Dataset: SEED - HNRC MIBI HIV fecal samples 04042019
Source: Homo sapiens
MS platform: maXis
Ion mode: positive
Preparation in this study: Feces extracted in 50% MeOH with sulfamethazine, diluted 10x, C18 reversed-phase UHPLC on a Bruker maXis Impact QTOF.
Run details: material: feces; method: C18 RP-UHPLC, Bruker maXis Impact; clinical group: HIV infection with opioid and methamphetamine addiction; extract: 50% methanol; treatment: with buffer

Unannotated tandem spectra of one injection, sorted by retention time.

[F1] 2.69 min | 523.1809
strong (>30%): 523.1782
weak (<5%): 86.0948 504.2017 157.1357 393.2049

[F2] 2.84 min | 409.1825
strong (>30%): 407.1890 349.1844
weak (<5%): 350.1874

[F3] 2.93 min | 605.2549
strong (>30%): 589.2496 605.2524 525.2875
medium (5-30%): 590.2496 587.2471 481.2578 526.2935
weak (<5%): 591.2493 527.2972

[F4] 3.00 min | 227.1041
strong (>30%): 145.0173 189.0435 100.9907 139.0520
medium (5-30%): 163.0271 161.0652 207.0537 183.0779 205.0899 126.0449 142.9994 117.0391 119.0018
weak (<5%): 227.1067 162.0666 159.0346 190.0472

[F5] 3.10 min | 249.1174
strong (>30%): 233.0703 189.0441 145.0180 227.1039 100.9909 161.0653 139.0521 163.0280 205.0910
medium (5-30%): 249.1174 207.0543 183.0778 152.0598 234.0738 174.0714 190.0477 196.0850 117.0387 187.0292 124.9913 181.0376 148.0562
weak (<5%): 143.0025 119.0021 146.0231 159.0344

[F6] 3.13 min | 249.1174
strong (>30%): 189.0442 145.0171 233.0705 161.0651 100.9910 139.0525 207.0538
medium (5-30%): 163.0283 227.1026 249.1163 183.0792 205.0918 187.0278 174.0715 215.0610 234.0721 82.9804 175.0580 126.0441 159.0327 152.0620 205.0419 190.0434 231.0509 119.0034
weak (<5%): 171.0376 130.0467 148.0584

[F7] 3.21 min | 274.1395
strong (>30%): 189.0431 233.0703 145.0190 163.0293 100.9913 190.0472 234.0724 111.0415 146.0218 207.0531
medium (5-30%): 175.0540 237.0605 131.0293 250.1213 139.0539 251.0805 193.0689 120.0462 208.0613 235.0713 119.0011 149.0159 161.0652 152.0594 151.0313 164.0332 228.1083 193.0376 249.1147 181.0386 162.0666 196.0867 143.0051 107.0078 272.1365 263.0785

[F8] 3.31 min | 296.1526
strong (>30%): 233.0696 189.0448 145.0173 111.0420 277.0973 100.9911 234.0727 190.0478 161.0638 278.1003
medium (5-30%): 294.1499 207.0551 183.0790 89.0604 174.0730 139.0521 133.0855 195.0598 211.0480 215.0606 163.0280 149.0131 120.0465 164.0328 196.0847 251.0854 162.0672 193.0639 146.0223 175.0551 271.1342 193.0395 273.1259 125.0209 252.0819 205.0915

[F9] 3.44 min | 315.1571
strong (>30%): 315.1557 233.0724 218.0995 277.0962 145.0192 189.0456 293.1453 196.0848
medium (5-30%): 278.0964 177.1129 271.1327 89.0624 183.0778 133.0859 253.0871 259.0928

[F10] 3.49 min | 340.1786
strong (>30%): 340.1777 89.0606 133.0856 233.0700 177.1129 337.6696 189.0451
medium (5-30%): 277.0955 207.0539 145.0174 315.6602 234.0734 338.1728 111.0418 331.1727 316.1544 287.1438 174.0739 278.0973 196.0903 237.0618 251.0791 315.1544 122.0634 243.1196 90.0642 144.0763 199.0936

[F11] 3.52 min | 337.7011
strong (>30%): 233.0673 89.0605 133.0851 189.0433 277.0957 177.1115
medium (5-30%): 278.0956 87.0455 240.1107 218.0992 161.0645 145.0154 315.6663

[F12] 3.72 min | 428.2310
strong (>30%): 428.2306
medium (5-30%): 133.0860 89.0600 177.1123
weak (<5%): 144.0773 425.7250 425.2218 221.1387 166.0897 277.0959 426.2239 233.0689 189.0435 419.2253 134.0899 196.0858 403.2098 199.0944 331.1708 403.7099 131.0703 188.1031 391.1940 218.0995 347.1678 217.1052

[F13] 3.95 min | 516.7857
strong (>30%): 516.7845
medium (5-30%): 133.0858 177.1128 89.0601 144.0773
weak (<5%): 166.0897 221.1369 513.7727 178.1170 514.2795 134.0890 287.1471

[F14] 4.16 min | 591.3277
strong (>30%): 343.1716 470.2733 344.1783 345.1867
medium (5-30%): 471.2773 591.3279 468.2576 469.2643 346.1900 466.2414
weak (<5%): 467.2495 166.0896

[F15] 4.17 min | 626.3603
strong (>30%): 623.0416 626.3582
medium (5-30%): 624.0444 133.0877 89.0616 541.0186 177.1153 124.0822 102.0697
weak (<5%): 466.2398 467.2498

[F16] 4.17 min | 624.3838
strong (>30%): 622.0386
medium (5-30%): 540.0153
weak (<5%): 477.9973

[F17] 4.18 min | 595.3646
strong (>30%): 470.2771 345.1906 595.3636 344.1815 471.2817
medium (5-30%): 343.1745 346.1931 593.3494 468.2614 166.0912
weak (<5%): 469.2675 126.0942

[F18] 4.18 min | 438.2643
strong (>30%): 133.0891 89.0630
medium (5-30%): 177.1168 166.0964 124.0853 174.0767 87.0466 102.0694 218.1049 349.1867 128.9564 144.0810 113.0649

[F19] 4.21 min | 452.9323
strong (>30%): 89.0610 133.0873 177.1151
medium (5-30%): 144.0785 221.1399 166.0919 131.0616 174.0760 189.0455 199.0961 188.1043 124.0823 233.0751 139.0527 437.2414 152.0588 196.0870

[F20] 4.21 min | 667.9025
strong (>30%): 133.0874 177.1149 89.0609 166.0918 144.0794
medium (5-30%): 221.1396 155.1004 124.0817 188.1059 134.0902 102.0679 622.0277 87.0453 90.0634 199.0958 265.1718 175.0956
weak (<5%): 375.2078 146.0972 464.2231

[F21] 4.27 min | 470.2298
strong (>30%): 345.1448
medium (5-30%): 346.1495 133.0859
weak (<5%): 317.1476 89.0615

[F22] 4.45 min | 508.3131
strong (>30%): 121.0635 165.0914 93.0691 177.1112
medium (5-30%): 133.0871 89.0604 119.0481 147.0823 285.1274 381.6962 84.0827 257.1313 220.9368

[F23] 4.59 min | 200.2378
strong (>30%): 200.2374
medium (5-30%): 116.1436

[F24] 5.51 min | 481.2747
strong (>30%): 481.2774
medium (5-30%): 289.1552 301.1569 194.0833
weak (<5%): 152.0709 127.0369 186.0883 353.1737 230.1389

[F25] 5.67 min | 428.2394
strong (>30%): 136.9221 305.1094 323.1208 154.9323
medium (5-30%): 341.1319 172.9435 306.1148 138.9193
weak (<5%): 243.1679 342.1339 156.9338 324.1285 359.1421

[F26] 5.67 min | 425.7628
strong (>30%): 136.9220 305.1096 323.1211 154.9328 341.1307
medium (5-30%): 172.9437 306.1145
weak (<5%): 359.1446 324.1267

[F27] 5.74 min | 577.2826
strong (>30%): 311.1273
medium (5-30%): 142.9391 312.1300 313.1255

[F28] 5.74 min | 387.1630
strong (>30%): 136.9221 154.9327
medium (5-30%): 305.1112 341.1318 323.1204 172.9433
weak (<5%): 138.9171

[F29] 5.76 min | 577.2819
strong (>30%): 311.1267
medium (5-30%): 142.9386 312.1300
weak (<5%): 313.1254

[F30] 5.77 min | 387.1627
strong (>30%): 136.9219 154.9323
medium (5-30%): 305.1093 323.1210 172.9421 341.1307 225.1543 192.8801
weak (<5%): 272.8354

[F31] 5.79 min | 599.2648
strong (>30%): 311.1273
medium (5-30%): 142.9385 312.1290 313.1236 599.2609

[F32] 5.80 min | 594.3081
strong (>30%): 311.1272
medium (5-30%): 142.9395 312.1291
weak (<5%): 313.1233

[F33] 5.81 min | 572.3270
strong (>30%): 311.1268 289.1446 120.9562
medium (5-30%): 142.9394 290.1464

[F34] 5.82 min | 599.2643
strong (>30%): 311.1270
medium (5-30%): 142.9392 312.1309 313.1273 599.2610

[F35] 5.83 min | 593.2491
strong (>30%): 311.1267
medium (5-30%): 312.1313 142.9387 256.8719
weak (<5%): 313.1245

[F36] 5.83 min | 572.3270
strong (>30%): 311.1261 289.1447 120.9564
medium (5-30%): 142.9402 290.1497 522.3068 522.8124

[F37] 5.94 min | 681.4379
strong (>30%): 415.2826 416.2859
medium (5-30%): 413.2688 293.2193 632.3759
weak (<5%): 632.8736 433.2923 417.2888

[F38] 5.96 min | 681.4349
strong (>30%): 415.2829
medium (5-30%): 416.2851 413.2687 417.2904 632.3699 311.1324 414.2682

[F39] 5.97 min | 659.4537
strong (>30%): 357.2789 311.1270 358.2798
medium (5-30%): 610.3601 599.2597 355.2662 447.0402 142.9398 339.2698 215.1818 610.8599 312.1279 465.0536 243.2103 177.1642 313.1228 161.1358 207.1369 611.3737 261.1875 356.2651
weak (<5%): 296.8621 337.2512 329.1389 133.0858 252.0391 135.1210 263.2010

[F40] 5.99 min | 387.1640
strong (>30%): 136.9219 154.9320
medium (5-30%): 305.1101 323.1213 172.9446 341.1303 225.1533
weak (<5%): 306.1126 138.9198
